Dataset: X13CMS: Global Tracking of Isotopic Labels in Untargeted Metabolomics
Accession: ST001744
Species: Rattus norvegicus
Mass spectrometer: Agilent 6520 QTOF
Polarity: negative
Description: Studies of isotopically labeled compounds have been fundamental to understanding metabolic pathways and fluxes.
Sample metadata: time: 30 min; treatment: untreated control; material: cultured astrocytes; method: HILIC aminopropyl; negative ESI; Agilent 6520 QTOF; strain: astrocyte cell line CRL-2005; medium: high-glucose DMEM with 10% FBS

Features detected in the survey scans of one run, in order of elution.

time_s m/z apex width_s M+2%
1169 900.665 2.6e3 6 -
1170 426.981 5.4e3 62 -
1170 849.487 2.5e3 20 -
1171 875.522 3.1e3 16 -
1171 1136.365 2.9e3 33 -
1171 839.729 2.7e3 15 -
1172 900.537 4.8e3 24 -
1172 792.421 3.5e3 52 -
1172 673.594 2.6e3 23 -
1173 119.043 5.1e3 11 -
1173 518.850 3.2e3 70 -
1173 843.619 2.7e3 16 -
1173 698.661 2.7e3 7 -
1173 792.488 2.6e3 18 -
1173 991.476 2.5e3 9 -
1174 424.981 7.4e3 64 -
1174 460.895 4.1e3 68 -
1174 894.703 3.4e3 10 -
1174 694.741 2.6e3 26 -
1175 88.040 5.3e3 65 -
1175 674.650 3.9e3 29 -
1175 757.618 3.5e3 5 -
1175 727.641 3.1e3 20 -
1175 644.615 2.6e3 32 -
1176 964.460 3.2e3 25 -
1176 1020.448 3.1e3 33 -
1176 903.521 3.1e3 23 -
1176 963.470 3.1e3 36 -
1176 847.529 2.9e3 6 -
1176 874.546 2.6e3 27 -
1176 600.851 2.6e3 52 -
1176 704.569 2.5e3 40 -
1176 636.776 2.5e3 28 -
1176 808.757 2.4e3 21 -
1177 701.638 3.1e3 34 -
1177 1017.526 2.8e3 51 -
1177 872.605 2.7e3 23 -
1178 484.940 4.4e3 62 -
1178 725.726 3.2e3 23 -
1178 812.673 2.9e3 52 -
